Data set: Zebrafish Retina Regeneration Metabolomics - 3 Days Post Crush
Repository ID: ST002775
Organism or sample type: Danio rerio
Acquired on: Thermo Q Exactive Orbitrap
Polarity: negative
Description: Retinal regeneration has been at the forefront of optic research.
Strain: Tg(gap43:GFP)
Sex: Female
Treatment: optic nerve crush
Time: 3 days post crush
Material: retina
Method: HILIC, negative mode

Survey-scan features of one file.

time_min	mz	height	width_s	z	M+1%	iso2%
3.10	297.244	3.3e4	28	-	-	-
3.13	139.050	4.8e4	59	-	-	-
3.17	186.158	3.2e4	21	-	-	-
3.20	196.869	3.0e4	10	-	-	-
3.20	328.236	3.0e4	4	-	-	-
3.22	237.917	6.5e4	77	-	-	-
3.22	350.284	4.4e4	30	-	-	-
3.22	205.160	4.1e4	26	-	-	-
3.22	83.929	3.7e4	19	-	-	-
3.22	283.894	3.3e4	12	-	-	-
3.22	159.893	3.0e4	12	-	-	-
3.24	170.996	3.4e4	17	-	-	-
3.26	374.328	2.5e5	30	1	30	-
3.26	326.239	4.1e4	22	-	-	-
3.26	221.104	3.7e4	6	-	-	-
3.26	183.102	3.6e4	19	-	-	-
3.26	168.030	3.1e4	5	-	-	-
3.27	130.095	4.1e4	22	-	-	-
3.27	243.010	2.6e4	8	-	-	-
3.31	116.938	4.7e4	26	-	-	-
3.31	221.182	3.5e4	7	-	-	-
3.31	265.148	3.2e4	7	-	-	-
3.31	271.999	3.1e4	17	-	-	-
3.33	197.154	4.7e4	106	-	-	-
3.33	146.035	3.1e4	6	-	-	-
3.34	169.025	6.6e4	137	-	-	-
3.34	152.035	5.4e4	130	-	-	-
3.34	221.082	3.2e4	9	-	-	-
3.36	350.761	3.4e4	9	-	-	-
3.38	264.161	4.4e4	110	-	-	-
3.38	143.964	3.6e4	21	-	-	-
3.40	141.019	2.5e5	4	-	-	-
3.40	147.029	1.8e5	62	-	-	-
3.40	146.045	5.9e4	106	-	-	-
3.40	122.024	5.8e4	6	-	-	-
3.40	100.003	4.8e4	27	-	-	-
3.41	111.008	2.5e5	7	-	-	-
3.41	123.008	2.2e5	17	-	-	-
3.41	125.024	2.0e5	5	-	-	-
3.41	109.028	1.2e5	7	-	-	-
3.41	131.034	1.1e5	6	-	-	-
3.41	196.895	1.0e5	98	-	-	-
3.41	234.843	6.5e4	98	-	-	-
3.41	315.894	5.7e4	74	-	-	-
3.41	149.060	4.5e4	58	-	-	-
3.41	201.113	4.0e4	51	-	-	-
3.41	215.129	3.4e4	9	-	-	-
3.41	215.092	2.9e4	7	-	-	-
3.41	138.030	2.9e4	7	-	-	-
3.43	295.832	9.2e4	74	-	-	-
3.45	162.019	3.8e4	32	-	-	-
3.45	116.933	3.4e4	13	-	-	-
3.48	157.872	4.1e4	39	-	-	-
3.48	239.913	4.0e4	62	-	-	-
3.50	238.836	4.2e4	17	-	-	-
3.50	187.061	2.9e4	14	-	-	-
3.52	158.910	4.4e4	13	-	-	-
3.52	157.061	3.5e4	17	-	-	-
3.52	191.092	3.2e4	8	-	-	-
3.53	166.012	3.6e4	22	-	-	-
3.53	215.859	3.6e4	12	-	-	-
3.55	183.102	4.0e4	15	-	-	-
3.55	135.018	3.4e4	9	-	-	-
3.55	187.134	2.8e4	16	-	-	-
3.57	182.955	4.5e4	57	-	-	-
3.57	143.964	3.2e4	21	-	-	-
3.59	116.941	6.8e4	35	-	-	-
3.59	112.003	4.3e4	74	-	-	-
3.59	162.077	3.3e4	19	-	-	-
3.59	166.050	3.2e4	18	-	-	-
3.60	180.956	8.5e4	83	-	-	-
3.60	294.889	4.4e4	20	-	-	-
3.60	191.858	3.8e4	19	-	-	-
3.60	172.939	3.7e4	13	-	-	-
3.60	168.030	3.2e4	9	-	-	-
3.60	205.160	3.1e4	12	-	-	-
3.62	530.467	3.2e4	23	-	-	-
3.64	251.149	3.5e4	10	-	-	-
3.64	136.966	3.5e4	23	-	-	-
3.66	169.833	2.0e5	28	-	-	-
3.66	194.111	4.3e4	47	-	-	-
3.67	323.962	3.7e4	24	-	-	-
3.69	297.244	3.0e4	4	-	-	-
3.71	273.892	3.1e4	13	-	-	-
3.73	250.084	5.4e4	23	-	-	-
3.73	146.053	4.4e4	7	-	-	-
3.74	174.828	3.7e4	17	-	-	-
3.74	158.910	3.7e4	10	-	-	-
3.74	69.008	3.6e4	9	-	-	-
3.74	119.975	3.5e4	29	-	-	-
3.74	325.185	3.3e4	7	-	-	-
3.74	110.035	3.2e4	15	-	-	-
3.74	115.948	2.8e4	7	-	-	-
3.76	247.797	2.6e4	5	-	-	-
3.78	169.833	2.6e5	8	-	-	-
3.78	337.797	1.5e5	91	-	-	-
3.78	290.805	5.2e4	71	-	-	-
3.78	273.884	3.9e4	12	-	-	-
3.78	398.900	2.8e4	4	-	-	-
3.80	604.496	1.4e5	5	-	-	-
